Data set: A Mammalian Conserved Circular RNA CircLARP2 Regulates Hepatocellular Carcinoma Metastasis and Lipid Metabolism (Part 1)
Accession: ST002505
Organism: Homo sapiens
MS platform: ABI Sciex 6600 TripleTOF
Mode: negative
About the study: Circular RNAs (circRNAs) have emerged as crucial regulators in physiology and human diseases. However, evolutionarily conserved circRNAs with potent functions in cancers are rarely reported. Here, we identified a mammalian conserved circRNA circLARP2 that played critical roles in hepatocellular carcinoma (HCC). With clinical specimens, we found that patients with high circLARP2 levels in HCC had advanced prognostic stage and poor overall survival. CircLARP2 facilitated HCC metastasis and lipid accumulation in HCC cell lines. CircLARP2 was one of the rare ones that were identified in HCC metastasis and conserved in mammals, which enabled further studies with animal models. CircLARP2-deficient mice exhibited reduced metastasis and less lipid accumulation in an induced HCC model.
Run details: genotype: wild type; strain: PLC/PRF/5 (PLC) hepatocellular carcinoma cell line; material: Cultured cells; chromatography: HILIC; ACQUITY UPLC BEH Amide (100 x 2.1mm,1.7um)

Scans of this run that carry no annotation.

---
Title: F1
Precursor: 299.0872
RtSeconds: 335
Mz: [88.0409, 112.0533, 130.0612]
relInt: [999, 35, 75]

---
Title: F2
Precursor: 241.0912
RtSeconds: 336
Mz: [88.0409, 130.0500]
relInt: [999, 53]

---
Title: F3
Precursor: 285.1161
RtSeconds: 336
Mz: [88.0409, 89.0445, 90.0457, 112.0533, 130.0484, 131.0614, 132.0688]
relInt: [999, 244, 264, 54, 35, 26, 35]

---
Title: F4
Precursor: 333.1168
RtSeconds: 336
Mz: [59.0125, 61.9883, 78.9838, 84.0450, 88.0396, 89.0325, 93.0328, 101.0186, 107.0518, 119.0474, 130.0516, 130.0612, 130.0692, 149.0480, 163.0410, 180.0293, 180.0632, 202.0458]
relInt: [40, 40, 81, 40, 999, 40, 40, 40, 40, 40, 81, 121, 40, 81, 161, 121, 397, 202]

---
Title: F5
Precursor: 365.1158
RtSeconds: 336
Mz: [78.9550, 88.0383, 96.9673, 112.0504, 113.0491, 119.0474, 128.0372, 130.0612, 138.9777, 152.0479, 170.0401, 180.0274, 180.0576, 187.1149, 199.0669, 241.0864, 265.0991, 283.1167]
relInt: [24, 999, 24, 47, 24, 47, 24, 416, 24, 118, 47, 24, 47, 24, 47, 118, 47, 94]

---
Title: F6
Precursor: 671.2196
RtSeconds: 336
Mz: [88.0422, 112.0518, 130.0644, 152.0427, 212.0615, 223.0912, 241.0864, 265.1014, 282.2332, 283.1120, 284.1153, 365.0623, 365.1079, 436.1484, 436.1866, 458.1430, 589.2261]
relInt: [30, 20, 114, 30, 20, 20, 119, 41, 20, 999, 30, 20, 30, 30, 20, 20, 20]

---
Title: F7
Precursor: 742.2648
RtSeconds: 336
Mz: [88.0383, 130.0628, 241.0929, 283.1096, 284.1177, 436.1631, 437.1584, 742.2667]
relInt: [24, 79, 61, 999, 37, 639, 37, 24]

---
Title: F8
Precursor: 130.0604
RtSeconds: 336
Mz: [41.0173, 88.0435]
relInt: [905, 999]

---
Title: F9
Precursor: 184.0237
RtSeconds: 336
Mz: [72.9916, 88.0408]
relInt: [58, 999]

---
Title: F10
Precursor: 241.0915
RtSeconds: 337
Mz: [59.0146, 88.0395, 112.0503, 130.0482]
relInt: [22, 999, 24, 67]

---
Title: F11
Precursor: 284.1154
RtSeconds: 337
Mz: [88.0395, 89.0431, 112.0518, 130.0595, 131.0645]
relInt: [999, 386, 27, 51, 44]

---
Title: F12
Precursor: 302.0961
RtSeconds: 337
Mz: [59.0168, 83.0111, 88.0395, 89.0205, 89.0444, 101.0242, 112.0488, 113.0236, 130.0547, 131.0356, 131.0597, 149.0479]
relInt: [117, 43, 999, 43, 334, 72, 29, 72, 58, 72, 72, 319]

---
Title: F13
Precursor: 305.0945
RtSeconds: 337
Mz: [41.0164, 59.0135, 88.0369, 89.0245, 101.0214, 113.0251, 130.0531, 131.0259, 141.0192, 149.0308, 149.0428, 152.0443]
relInt: [96, 999, 72, 24, 24, 48, 24, 24, 182, 24, 72, 285]

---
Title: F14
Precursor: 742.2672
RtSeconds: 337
Mz: [88.0448, 130.0627, 241.0905, 265.0989, 283.1094, 284.1174, 436.1598, 437.1610, 742.2737]
relInt: [42, 116, 87, 32, 999, 32, 592, 21, 21]

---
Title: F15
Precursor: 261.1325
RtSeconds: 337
Mz: [88.0408]
relInt: [999]

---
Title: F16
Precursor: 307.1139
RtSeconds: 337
Mz: [59.0168, 74.0277, 75.0126, 88.0408, 93.0436, 95.0439, 110.0719, 130.0579, 134.0542, 136.0512, 137.0380, 145.0912, 152.0478, 154.0643, 176.0507]
relInt: [157, 236, 79, 315, 79, 79, 157, 79, 79, 79, 79, 79, 79, 999, 157]

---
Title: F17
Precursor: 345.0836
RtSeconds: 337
Mz: [59.0157, 84.0423, 88.0408, 112.0488, 144.0033, 145.0659, 152.0426, 187.1090, 234.0476]
relInt: [306, 153, 999, 153, 153, 153, 306, 153, 153]

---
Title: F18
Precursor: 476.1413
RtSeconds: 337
Mz: [88.0435, 94.9247, 112.0473, 130.0611, 161.0394, 170.0381, 188.0173, 194.0512, 199.0667, 212.0552, 212.0675, 241.0927, 265.0829, 283.0881, 283.1046, 323.0743, 388.1723, 432.2130]
relInt: [984, 152, 152, 999, 152, 152, 152, 152, 608, 152, 304, 760, 152, 152, 456, 152, 152, 152]

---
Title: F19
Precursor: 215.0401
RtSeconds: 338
Mz: [41.0165, 61.9894, 88.0396]
relInt: [40, 999, 348]

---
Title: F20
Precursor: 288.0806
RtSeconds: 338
Mz: [75.0114, 88.0383, 89.0245, 117.0170, 135.0289]
relInt: [429, 48, 38, 113, 999]

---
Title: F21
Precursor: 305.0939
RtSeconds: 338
Mz: [41.0174, 59.0135, 75.0065, 88.0435, 113.0371, 135.0305, 141.0176, 152.0444]
relInt: [75, 999, 37, 75, 37, 235, 198, 75]

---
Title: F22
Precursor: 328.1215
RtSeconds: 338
Mz: [59.0114, 59.0179, 71.0101, 73.0265, 74.0277, 88.0435, 89.0259, 101.0271, 119.0305, 119.0397, 131.0324, 131.0453, 135.0273, 141.0159, 141.0677, 145.0609, 152.0461, 175.0752]
relInt: [333, 111, 222, 111, 222, 584, 999, 222, 111, 111, 222, 444, 111, 222, 111, 756, 222, 742]

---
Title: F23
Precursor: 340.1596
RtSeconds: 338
Mz: [59.0114, 88.0383, 89.0219, 119.0473, 130.0563, 145.0947, 175.0715, 180.0651, 187.1129, 202.0437]
relInt: [87, 999, 173, 87, 173, 87, 87, 260, 526, 173]

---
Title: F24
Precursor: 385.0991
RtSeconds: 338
Mz: [44.9990, 59.0157, 72.9916, 73.9177, 84.0462, 88.0383, 113.0192, 113.0416, 130.0595, 145.0930, 145.1032, 175.0399, 184.1132, 187.1014, 232.0764]
relInt: [50, 50, 999, 50, 50, 100, 50, 50, 50, 50, 50, 50, 50, 100, 100]

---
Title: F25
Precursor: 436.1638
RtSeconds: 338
Mz: [88.0409, 112.0518, 130.0595, 152.0426, 199.0688, 223.0807, 241.0907, 247.1013, 265.1036, 283.1119]
relInt: [889, 84, 999, 145, 106, 86, 656, 24, 117, 689]

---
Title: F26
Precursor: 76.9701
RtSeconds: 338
Mz: [59.9694, 76.9737]
relInt: [999, 999]

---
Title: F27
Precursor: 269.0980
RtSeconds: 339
Mz: [41.0156, 59.0125, 71.0136, 72.9964, 74.0265, 88.0396, 98.0356, 101.0285, 112.0488, 116.0493, 130.0627]
relInt: [33, 33, 33, 33, 999, 952, 49, 33, 65, 134, 49]

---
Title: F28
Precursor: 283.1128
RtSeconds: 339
Mz: [88.0409, 112.0518, 130.0627]
relInt: [999, 31, 55]

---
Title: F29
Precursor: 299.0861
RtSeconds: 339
Mz: [88.0396, 130.0627, 135.0354]
relInt: [999, 51, 30]

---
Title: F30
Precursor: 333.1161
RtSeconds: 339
Mz: [59.0135, 63.9619, 72.0070, 78.9862, 88.0409, 107.0474, 113.0222, 130.0611, 135.0240, 163.0338, 180.0293, 180.0632, 202.0437, 202.0617, 291.0852]
relInt: [33, 65, 33, 98, 999, 33, 33, 98, 33, 33, 33, 130, 130, 65, 33]

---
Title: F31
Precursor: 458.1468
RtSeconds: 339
Mz: [88.0448, 89.0232, 100.0366, 101.0214, 113.0207, 130.0579, 141.0159, 141.0260, 146.0849, 152.0409, 199.1065, 203.0957, 212.0635, 245.1262, 288.0676, 305.0944, 414.2570, 428.2640]
relInt: [999, 333, 333, 333, 999, 999, 666, 333, 666, 666, 999, 666, 666, 666, 666, 666, 666, 666]

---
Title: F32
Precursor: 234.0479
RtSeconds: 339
Mz: [41.0165, 72.0023, 86.0249, 88.0370]
relInt: [999, 333, 666, 333]

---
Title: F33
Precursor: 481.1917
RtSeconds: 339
Mz: [59.0125, 96.0081, 112.0519, 130.0629, 147.0427, 164.0726, 179.0466, 202.0739, 260.1013, 261.0880, 269.0881, 283.1121, 299.0795, 328.1280, 343.1349, 361.1479, 361.1640, 463.1858]
relInt: [60, 240, 120, 180, 120, 999, 240, 120, 348, 180, 120, 120, 180, 120, 407, 300, 180, 120]

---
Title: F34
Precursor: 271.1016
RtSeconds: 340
Mz: [74.0278, 75.0273, 76.0274, 88.0396, 89.0445, 96.0439, 112.0549, 118.0484, 130.0500, 130.0612]
relInt: [427, 32, 32, 999, 32, 32, 48, 501, 32, 63]

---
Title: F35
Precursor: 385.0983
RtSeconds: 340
Mz: [44.9972, 59.0104, 71.0113, 72.9929, 74.0241, 89.0180, 89.0259, 89.0405, 101.0158, 101.0427, 113.0268, 115.0208, 118.0469, 118.0576, 120.9793, 148.9864, 157.0261, 175.0363]
relInt: [42, 42, 42, 999, 42, 42, 42, 42, 42, 42, 85, 85, 42, 42, 85, 42, 42, 85]

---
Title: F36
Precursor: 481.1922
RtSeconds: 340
Mz: [74.0290, 89.0246, 96.0081, 113.0238, 118.0499, 147.0495, 149.0773, 161.0503, 164.0708, 179.0410, 197.0559, 244.0716, 260.0967, 261.0834, 299.0941, 343.1375, 361.1292, 361.1453]
relInt: [118, 59, 177, 118, 482, 118, 59, 118, 999, 236, 118, 118, 236, 177, 118, 236, 177, 295]

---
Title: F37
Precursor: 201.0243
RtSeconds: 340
Mz: [59.0136, 59.0222, 61.9906, 74.0289]
relInt: [270, 90, 999, 270]

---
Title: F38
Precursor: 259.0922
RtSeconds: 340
Mz: [74.0241, 118.0499, 140.0383]
relInt: [999, 585, 27]

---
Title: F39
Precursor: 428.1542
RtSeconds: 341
Mz: [59.0103, 71.0089, 74.0205, 88.0370, 89.0193, 95.0125, 113.0238, 116.0478, 118.0514, 123.0529, 130.0612, 152.0445, 161.0449, 206.0602, 207.0638, 210.1099, 234.1317, 245.0471]
relInt: [200, 400, 400, 200, 200, 200, 799, 999, 200, 200, 200, 200, 200, 200, 200, 200, 200, 200]

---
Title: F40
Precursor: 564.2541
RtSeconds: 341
Mz: [78.9576, 143.0288, 176.0024, 259.0801, 271.0970, 313.1009, 331.1177, 339.1147, 344.1193, 344.1375, 375.1423, 388.1451, 432.1667, 476.1977, 520.2148, 521.2151, 559.1346, 559.1678]
relInt: [86, 86, 86, 86, 86, 86, 86, 86, 431, 86, 86, 345, 431, 911, 999, 172, 172, 345]

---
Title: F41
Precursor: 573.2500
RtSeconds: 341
Mz: [134.0413, 135.0453, 199.1066, 200.0594, 227.0692, 257.0824, 271.1017, 322.1207, 329.0422, 420.1926, 421.1840, 432.1638, 432.1842, 442.1672, 476.1946, 476.2222, 520.1956, 573.2505]
relInt: [124, 124, 248, 124, 124, 124, 124, 124, 124, 999, 124, 248, 124, 372, 248, 124, 248, 248]

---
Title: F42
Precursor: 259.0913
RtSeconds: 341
Mz: [74.0253, 118.0514, 140.0333]
relInt: [999, 772, 40]

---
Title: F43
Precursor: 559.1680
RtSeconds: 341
Mz: [101.0229, 113.0208, 143.0355, 161.0466, 169.0357, 175.0418, 187.0342, 187.0477, 229.0575, 247.0661, 265.0763, 319.0739, 337.1020, 397.1130, 406.1777, 409.1197, 420.1955, 469.1348]
relInt: [149, 298, 298, 298, 298, 744, 298, 446, 446, 298, 298, 298, 298, 298, 298, 595, 298, 999]

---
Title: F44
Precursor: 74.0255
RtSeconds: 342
Mz: [74.0253]
relInt: [999]

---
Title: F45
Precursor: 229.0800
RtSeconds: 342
Mz: [59.0147, 74.0265, 79.9558, 88.0436, 118.0484, 135.0306, 145.1033, 149.0310]
relInt: [84, 999, 84, 169, 422, 84, 84, 84]

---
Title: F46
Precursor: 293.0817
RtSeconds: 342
Mz: [74.0253, 75.0066, 96.9577, 118.0499, 131.0888, 135.0306, 154.0557, 210.9908, 220.1523, 221.1521]
relInt: [999, 333, 333, 999, 333, 999, 999, 333, 333, 333]

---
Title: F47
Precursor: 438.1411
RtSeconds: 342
Mz: [74.0229, 82.0386, 118.0499, 144.0423, 191.0100, 259.0892, 281.0636, 319.0689, 319.0840, 438.1375]
relInt: [105, 52, 999, 105, 52, 105, 105, 52, 105, 263]

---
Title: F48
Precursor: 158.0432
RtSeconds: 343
Mz: [59.0115, 60.0185, 61.9873, 74.0302]
relInt: [500, 999, 500, 500]

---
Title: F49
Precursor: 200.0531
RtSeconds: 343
Mz: [74.0266, 118.0515]
relInt: [999, 221]

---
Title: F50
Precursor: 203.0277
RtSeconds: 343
Mz: [61.9884, 74.0229, 101.9785, 118.0500]
relInt: [999, 228, 22, 66]

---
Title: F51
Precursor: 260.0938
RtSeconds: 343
Mz: [74.0266, 75.0273, 115.0540, 116.0494, 118.0515, 119.0552, 141.0361]
relInt: [999, 205, 57, 37, 511, 542, 29]

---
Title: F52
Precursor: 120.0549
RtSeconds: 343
Mz: [59.0169, 60.0207, 61.9895, 76.0311]
relInt: [778, 999, 133, 266]

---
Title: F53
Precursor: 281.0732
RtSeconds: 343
Mz: [72.0071, 74.0254, 96.0398, 101.0300, 116.0676, 118.0546, 123.0187, 130.0292, 137.0810, 140.0251, 140.0383, 142.9835, 144.9950, 145.0052, 147.0155, 163.0070, 169.0193, 172.0838]
relInt: [65, 999, 130, 65, 65, 996, 130, 65, 65, 65, 65, 130, 130, 130, 130, 65, 65, 65]

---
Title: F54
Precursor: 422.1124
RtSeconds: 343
Mz: [74.0266, 82.0348, 89.0233, 118.0485, 123.0155, 138.0716, 140.0350, 171.0384, 182.0543, 191.0062, 215.0576, 237.0434, 259.0894, 281.0543, 281.0802, 288.0107, 290.0269, 334.0623]
relInt: [145, 48, 48, 999, 145, 97, 97, 97, 145, 97, 97, 194, 888, 97, 145, 97, 194, 145]

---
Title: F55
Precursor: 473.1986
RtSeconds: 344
Mz: [109.0411, 114.0209, 131.0503, 186.0901, 201.1023, 259.1029, 272.1347, 296.1320, 313.1632, 314.1487, 315.1407, 315.1482, 385.1806, 411.1546, 429.1664, 430.1771, 430.1975, 473.1947]
relInt: [27, 90, 46, 272, 36, 27, 36, 49, 27, 999, 27, 36, 36, 117, 763, 46, 36, 381]

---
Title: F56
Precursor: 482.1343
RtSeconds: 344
Mz: [74.0229, 113.0298, 118.0515, 119.0582, 186.0824, 186.0920, 200.0556, 201.1004, 215.0700, 259.0939, 260.0900, 281.0755, 296.1248, 314.1462, 411.1660, 429.1606, 473.1947, 474.1887]
relInt: [49, 25, 981, 25, 99, 49, 49, 49, 74, 999, 49, 74, 99, 393, 74, 240, 215, 49]

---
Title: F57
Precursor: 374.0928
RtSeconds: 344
Mz: [45.9894, 61.9906, 182.0618, 203.0518]
relInt: [21, 999, 62, 21]

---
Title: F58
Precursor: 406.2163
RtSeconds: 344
Mz: [40.0184, 59.0147, 71.0125, 83.0138, 89.0219, 100.0381, 100.0761, 101.0243, 118.0515, 119.0352, 134.0446, 141.1012, 142.0491, 185.0927, 231.0289, 275.0491, 286.0157]
relInt: [43, 134, 22, 43, 54, 125, 33, 43, 33, 54, 22, 176, 33, 999, 22, 22, 22]

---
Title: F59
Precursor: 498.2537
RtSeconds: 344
Mz: [71.0113, 74.0253, 89.0246, 113.0238, 118.0530, 161.0449, 259.0938, 382.2463]
relInt: [24, 136, 30, 197, 999, 42, 63, 30]

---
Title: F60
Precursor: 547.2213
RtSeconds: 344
Mz: [118.0530, 185.0870, 207.0700, 259.0870, 259.1051, 308.1061, 372.0517, 382.2491, 383.2249, 406.1862, 422.1103, 428.1538, 498.2579]
relInt: [288, 288, 72, 216, 72, 72, 72, 144, 72, 999, 72, 144, 144]
